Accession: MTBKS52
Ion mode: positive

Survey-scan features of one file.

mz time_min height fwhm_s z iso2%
299.245 5.58 1.6e1 2 - -
112.018 5.63 2.5e1 15 - -
661.222 5.63 1.9e1 6 - -
720.212 5.64 3.8e1 4 - -
829.210 5.64 2.0e1 4 - -
563.291 5.65 3.8e1 3 - -
437.164 5.68 3.8e1 3 - -
766.298 5.68 3.7e1 4 - -
741.200 5.70 3.3e1 4 - -
740.199 5.70 2.1e1 4 - -
711.204 5.72 2.8e1 4 - -
158.009 5.72 2.5e1 8 - -
111.983 5.74 1.7e1 8 - -
680.206 5.75 2.9e1 3 - -
285.176 5.76 4.1e1 6 - -
413.046 5.78 4.6e1 4 - -
158.005 5.78 2.3e1 6 - -
666.230 5.79 3.9e1 3 - -
659.165 5.79 1.6e1 5 - -
613.318 5.80 5.3e1 3 1 -
635.298 5.81 2.3e1 4 - -
1050.014 5.81 2.0e1 4 - -
671.215 5.81 1.8e1 4 - -
1429.315 5.83 4.3e1 4 - -
468.231 5.83 3.2e1 5 - -
1209.243 5.83 3.1e1 7 - -
719.222 5.83 3.2e1 4 - -
759.230 5.84 2.6e1 3 - -
110.019 5.84 1.8e1 4 - -
111.987 5.84 1.6e1 6 - -
227.032 5.86 3.4e1 3 - -
237.962 5.90 6.1e1 4 - -
775.213 5.91 3.2e1 5 - -
689.213 5.91 2.5e1 5 - -
154.991 5.92 1.8e1 10 - -
169.984 5.93 1.5e1 5 - -
358.145 5.94 5.0e1 3 - -
527.165 5.94 2.6e1 5 - -
141.964 5.94 3.5e1 7 - -
115.969 5.94 1.8e1 11 - -
690.234 5.94 1.7e1 3 - -
186.962 5.96 4.2e1 13 - -
367.108 5.96 2.8e1 4 - -
688.216 5.97 1.6e1 3 - -
687.204 5.99 3.4e1 5 - -
128.958 6.00 5.0e1 7 - -
111.988 6.01 2.4e1 9 - -
211.137 6.01 1.7e1 3 - -
158.007 6.03 2.6e1 10 - -
112.021 6.03 1.9e1 3 - -
169.979 6.04 1.8e1 4 - -
469.117 6.05 6.6e1 4 - -
631.172 6.05 4.7e1 3 - -
673.250 6.05 2.6e1 4 - -
599.134 6.05 2.5e1 3 - -
353.093 6.05 3.6e1 6 - -
172.002 6.06 1.6e1 7 - -
775.212 6.07 6.9e1 3 - -
527.159 6.09 3.6e1 4 - -
110.018 6.09 1.6e1 4 - -
827.287 6.09 1.6e1 2 - -
557.187 6.09 1.5e1 2 - -
331.091 6.10 3.3e1 5 - -
828.310 6.10 2.8e1 5 - -
671.199 6.11 6.6e1 4 - -
331.091 6.12 3.3e1 5 - -
110.019 6.14 1.8e1 5 - -
211.138 6.16 2.4e1 6 - -
158.008 6.17 1.9e1 8 - -
557.171 6.22 6.8e1 4 - -
659.211 6.23 3.3e1 3 - -
643.179 6.25 3.2e1 4 1 -
115.080 6.25 2.9e1 3 - -
287.059 6.29 2.0e1 3 - -
509.146 6.30 3.8e1 2 - -
331.088 6.30 3.3e1 5 - -
111.987 6.30 2.1e1 2 - -
209.159 6.31 2.1e1 3 - -
431.147 6.32 3.8e1 4 - -
283.248 6.32 2.8e1 4 - -
807.357 6.32 1.6e1 3 - -
377.220 6.32 1.6e1 3 - -
301.261 6.33 6.8e1 5 - -
161.137 6.33 4.8e1 4 - -
197.160 6.33 3.9e1 4 - -
158.005 6.33 2.3e1 8 - -
257.231 6.33 3.5e1 3 - -
683.368 6.33 1.9e1 4 - -
714.301 6.34 3.5e1 4 1 -
130.011 6.35 1.6e1 7 - -
669.189 6.36 3.6e1 4 - -
442.270 6.37 3.7e1 3 - -
811.298 6.39 1.8e1 5 - -
760.219 6.40 3.3e1 4 - -
177.057 6.40 3.1e1 5 - -
575.205 6.40 2.7e1 4 - -
417.082 6.40 1.7e1 4 - -
778.244 6.41 5.5e1 5 1 -
824.305 6.41 4.6e1 3 - -
806.201 6.41 3.2e1 3 2 -
807.203 6.41 2.8e1 3 - -
832.160 6.41 2.7e1 5 1 -
574.182 6.41 2.1e1 3 - -
979.302 6.41 1.7e1 3 - -
102.016 6.41 1.5e1 7 - -
556.168 6.42 4.9e1 4 - -
281.233 6.42 3.8e1 3 - -
600.346 6.42 3.2e1 4 - -
548.295 6.42 3.1e1 3 - -
141.962 6.43 3.7e1 11 - -
195.142 6.43 2.9e1 5 - -
299.243 6.43 1.7e1 2 - -
749.231 6.45 2.5e1 5 - -
169.983 6.46 1.6e1 9 - -
186.962 6.47 4.7e1 27 - -
730.223 6.47 3.6e1 5 - -
321.187 6.48 1.9e1 3 - -
166.091 6.48 1.9e1 3 - -
419.101 6.49 7.1e1 5 1 -
405.129 6.49 3.3e1 4 - -
111.984 6.51 2.6e1 14 - -
128.955 6.54 5.4e1 52 - -
186.963 6.57 4.7e1 4 - -
800.295 6.61 3.1e1 4 - -
567.315 6.62 3.9e1 5 - -
568.310 6.62 1.5e1 3 - -
764.410 6.63 3.1e1 5 1 -
729.375 6.63 2.5e1 4 1 -
283.253 6.63 1.8e1 4 - -
139.990 6.67 1.9e1 3 - -
154.994 6.68 1.6e1 7 - -
110.020 6.70 2.8e1 35 - -
317.255 6.71 1.6e1 5 - -
114.973 6.72 1.6e1 7 - -
156.974 6.73 1.7e1 3 - -
158.007 6.75 2.8e1 31 - -
141.964 6.76 3.8e1 22 - -
128.955 6.76 6.0e1 12 - -
557.178 6.76 1.5e1 3 - -
821.235 6.79 2.0e1 3 - -
285.180 6.81 2.2e1 5 - -
115.968 6.84 1.9e1 3 - -
139.989 6.85 1.7e1 17 - -
112.962 6.89 1.5e1 5 - -
115.971 6.90 1.7e1 5 - -
130.971 6.94 6.3e1 104 - -
141.967 6.95 2.9e1 4 - -
267.159 6.97 1.5e1 6 - -
285.178 6.98 4.5e1 4 - -
652.232 6.98 1.7e1 4 - -
557.178 7.00 4.0e1 6 - -
821.233 7.01 1.8e1 5 - -
498.148 7.02 2.3e1 5 - -
130.010 7.02 1.6e1 3 - -
186.963 7.03 5.5e1 29 - -
128.955 7.03 5.3e1 17 - -
156.971 7.03 1.7e1 8 - -
558.172 7.03 1.7e1 4 - -
430.006 7.07 2.0e1 5 - -
839.250 7.07 1.8e1 7 - -
186.963 7.09 4.2e1 3 - -
714.079 7.09 2.8e1 5 - -
158.007 7.09 2.5e1 5 - -
333.085 7.09 2.3e1 5 - -
141.963 7.11 3.3e1 3 - -
712.226 7.12 2.0e1 3 - -
908.318 7.13 2.0e1 5 - -
171.109 7.14 2.0e1 5 - -
301.078 7.15 3.1e1 6 - -
360.280 7.15 5.0e1 6 - -
679.443 7.15 4.5e1 4 1 -
307.096 7.15 4.3e1 5 - -
621.447 7.15 3.1e1 4 - -
387.153 7.15 3.0e1 5 - -
603.442 7.15 3.0e1 5 - -
167.147 7.15 2.0e1 4 - -
258.200 7.15 1.8e1 4 - -
681.429 7.16 6.9e1 5 - -
487.350 7.16 3.1e1 4 - -
387.164 7.16 2.5e1 5 - -
107.091 7.16 1.7e1 6 - -
346.268 7.17 5.6e1 5 - -
159.121 7.17 4.9e1 5 - -
311.231 7.17 4.1e1 4 - -
213.155 7.17 3.9e1 6 - -
708.392 7.17 3.3e1 4 - -
709.388 7.17 2.4e1 4 - -
133.107 7.17 2.3e1 5 - -
1092.510 7.17 2.3e1 3 - -
594.288 7.17 2.0e1 5 1 -
150.139 7.17 1.7e1 5 - -
328.258 7.17 1.6e1 4 - -
505.362 7.18 5.9e1 4 - -
177.133 7.18 3.9e1 7 - -
265.224 7.18 1.6e1 4 - -
352.230 7.19 6.2e1 4 - -
497.156 7.19 5.8e1 4 - -
267.071 7.20 2.9e1 5 - -
598.333 7.20 1.5e1 5 - -
557.170 7.21 3.3e1 6 - -
158.011 7.21 2.1e1 3 - -
169.984 7.22 1.9e1 8 - -
111.990 7.23 2.0e1 8 - -
159.968 7.24 1.7e1 5 - -
111.987 7.26 2.7e1 5 - -
661.291 7.26 1.8e1 3 - -
113.968 7.26 6.7e1 30 - -
158.007 7.26 3.2e1 5 - -
141.966 7.28 3.5e1 6 - -
659.154 7.30 1.8e1 5 - -
659.140 7.31 1.9e1 5 - -
110.021 7.32 2.1e1 23 - -
112.018 7.34 3.9e1 12 - -
156.971 7.37 1.7e1 6 - -
186.963 7.38 6.0e1 22 - -
111.985 7.38 2.6e1 5 - -
139.996 7.39 1.6e1 5 - -
112.021 7.41 3.5e1 4 - -
141.966 7.42 4.1e1 10 - -
473.139 7.42 2.0e1 6 - -
141.962 7.42 3.6e1 14 - -
128.955 7.45 5.9e1 30 - -
186.966 7.45 4.4e1 5 - -
111.989 7.46 2.5e1 9 - -
100.510 7.46 1.8e1 9 - -
156.976 7.46 1.7e1 11 - -
238.072 7.51 3.1e1 5 - -
323.088 7.52 5.9e1 5 - -
211.137 7.52 2.8e1 6 - -
285.070 7.52 2.3e1 6 - -
159.972 7.52 1.5e1 4 - -
324.090 7.53 2.5e1 3 - -
158.009 7.53 2.3e1 6 - -
283.069 7.54 2.9e1 5 - -
183.143 7.54 1.6e1 4 - -
308.097 7.56 2.3e1 5 - -
525.149 7.56 1.8e1 6 - -
387.175 7.57 6.6e1 7 - -
354.247 7.58 6.2e1 4 - -
362.303 7.58 4.9e1 7 - -
684.492 7.58 3.2e1 5 - -
259.214 7.58 2.7e1 3 - -
882.488 7.58 2.5e1 5 - -
607.464 7.58 2.1e1 4 - -
507.377 7.59 6.2e1 6 - -
278.229 7.59 6.2e1 6 - -
159.121 7.59 5.2e1 6 - -
257.234 7.59 4.5e1 7 - -
683.478 7.59 4.5e1 5 - -
712.405 7.59 3.8e1 5 - -
369.209 7.59 3.6e1 5 - -
686.461 7.59 3.0e1 4 - -
151.117 7.59 2.7e1 4 - -
463.314 7.59 1.6e1 6 - -
593.274 7.59 1.5e1 9 - -
177.134 7.60 5.8e1 6 1 -
301.261 7.60 5.8e1 7 - -
159.970 7.60 1.6e1 5 - -
354.244 7.61 6.2e1 4 - -
278.225 7.61 5.8e1 3 - -
348.279 7.61 4.6e1 4 - -
712.414 7.61 3.5e1 5 - -
684.479 7.61 1.8e1 5 - -
1100.584 7.61 1.6e1 6 - -
171.109 7.62 2.1e1 5 - -
110.022 7.62 2.0e1 7 - -
389.168 7.64 3.3e1 7 - -
603.332 7.65 1.5e1 3 - -
269.182 7.67 3.2e1 5 - -
237.152 7.68 4.1e1 5 - -
268.084 7.68 3.8e1 6 - -
105.070 7.68 3.1e1 3 - -
227.132 7.68 2.9e1 4 - -
115.079 7.68 1.7e1 6 - -
123.084 7.68 1.6e1 6 - -
487.243 7.69 5.5e1 6 1 -
121.105 7.69 3.5e1 6 - -
215.170 7.69 2.2e1 6 - -
119.088 7.70 5.5e1 7 - -
273.087 7.70 5.2e1 6 - -
480.243 7.70 4.3e1 4 - -
481.254 7.70 2.9e1 4 - -
133.106 7.70 5.5e1 7 - -
107.089 7.70 1.6e1 6 - -
137.136 7.71 5.9e1 6 - -
267.120 7.71 4.5e1 5 - -
452.226 7.71 3.3e1 5 - -
310.096 7.71 2.5e1 3 - -
750.320 7.72 4.4e1 6 - -
135.123 7.72 4.0e1 4 - -
536.156 7.72 2.1e1 6 1 -
158.009 7.77 2.4e1 10 - -
130.970 7.78 5.9e1 8 - -
141.967 7.80 3.9e1 10 - -
115.966 7.81 1.8e1 16 - -
112.018 7.83 3.8e1 48 - -
111.522 7.84 1.8e1 5 - -
130.972 7.85 6.4e1 2 - -
112.961 7.86 2.2e1 5 - -
113.969 7.87 5.8e1 17 - -
159.972 7.87 1.6e1 6 - -
111.987 7.89 2.4e1 10 - -
169.988 7.91 1.7e1 5 - -
113.965 7.91 5.0e1 4 - -
603.361 7.91 2.0e1 5 - -
607.318 7.92 6.7e1 7 - -
602.365 7.92 5.4e1 4 - -
680.284 7.92 3.9e1 6 - -
552.318 7.92 2.2e1 3 - -
258.234 7.92 1.9e1 4 - -
681.275 7.92 1.8e1 4 - -
505.288 7.93 5.4e1 7 - -
1223.582 7.93 2.0e1 5 1 -
547.298 7.94 4.8e1 3 1 -
636.235 7.94 3.9e1 8 - -
679.266 7.94 3.6e1 5 - -
485.299 7.95 3.1e1 7 - -
565.314 7.95 2.6e1 8 - -
529.293 7.95 2.4e1 4 - -
283.250 7.96 6.5e1 8 1 -
299.244 7.96 3.7e1 5 - -
609.299 7.96 2.7e1 8 - -
154.998 7.96 1.9e1 9 - -
602.357 7.97 5.5e1 8 - -
680.273 7.97 3.6e1 7 - -
273.230 7.97 1.8e1 6 - -
623.291 7.97 1.8e1 6 - -
641.257 7.97 2.9e1 7 1 -
608.322 7.97 2.3e1 8 - -
113.966 7.98 5.0e1 4 - -
551.319 7.98 4.9e1 8 - -
514.302 8.00 1.6e1 3 - -
139.992 8.02 1.8e1 3 - -
112.961 8.04 1.6e1 15 - -
141.961 8.05 3.3e1 4 - -
111.989 8.06 2.2e1 8 - -
186.963 8.08 5.3e1 8 - -
158.009 8.08 2.3e1 10 - -
159.974 8.09 1.6e1 9 - -
679.282 8.10 1.7e1 4 - -
145.933 8.10 1.5e1 3 - -
301.260 8.11 4.2e1 5 - -
110.018 8.12 2.6e1 5 - -
149.029 8.12 2.0e1 7 - -
100.511 8.12 1.9e1 17 - -
171.996 8.14 1.9e1 7 - -
169.980 8.15 2.3e1 3 - -
111.522 8.15 1.7e1 4 - -
110.021 8.17 2.6e1 37 - -
130.013 8.17 1.8e1 9 - -
158.011 8.19 1.9e1 4 - -
113.967 8.23 6.3e1 151 - -
186.961 8.25 5.3e1 12 - -
241.888 8.25 1.6e1 4 - -
228.201 8.30 6.1e1 12 - -
130.971 8.30 5.8e1 106 - -
159.975 8.30 1.6e1 4 - -
115.969 8.31 2.1e1 17 - -
169.984 8.31 2.0e1 27 - -
128.956 8.32 5.2e1 18 - -
158.008 8.32 2.9e1 5 - -
145.938 8.32 1.6e1 3 - -
141.965 8.35 3.9e1 18 - -
112.967 8.35 1.8e1 3 - -
139.992 8.39 1.8e1 16 - -
186.961 8.41 5.0e1 8 - -
111.987 8.41 2.7e1 23 - -
154.993 8.42 1.6e1 4 - -
241.890 8.47 1.6e1 8 - -
143.967 8.48 1.6e1 4 - -
115.970 8.49 2.1e1 11 - -
111.521 8.50 1.5e1 9 - -
265.112 8.51 1.8e1 8 - -
186.963 8.55 5.2e1 12 - -
158.006 8.58 2.1e1 14 - -
143.961 8.59 2.1e1 11 - -
111.520 8.60 1.5e1 6 - -
128.955 8.63 6.0e1 92 - -
241.891 8.66 2.0e1 5 - -
154.990 8.66 1.9e1 3 - -
130.011 8.66 1.7e1 9 - -
265.110 8.67 2.4e1 3 - -
112.959 8.67 1.8e1 9 - -
158.010 8.68 3.0e1 11 - -
115.967 8.69 2.0e1 10 - -
159.971 8.69 1.6e1 20 - -
110.021 8.70 3.2e1 30 - -
186.963 8.74 5.3e1 23 - -
141.967 8.76 4.4e1 4 - -
169.981 8.76 1.9e1 4 - -
139.991 8.80 2.0e1 6 - -
158.006 8.81 2.0e1 9 - -
141.962 8.82 3.4e1 3 - -
275.207 8.88 3.0e1 9 - -
110.020 8.88 2.2e1 14 - -
141.964 8.90 4.6e1 17 - -
154.995 8.90 2.0e1 10 - -
115.967 8.92 2.1e1 7 - -
111.523 8.92 1.6e1 16 - -
169.987 8.93 1.6e1 5 - -
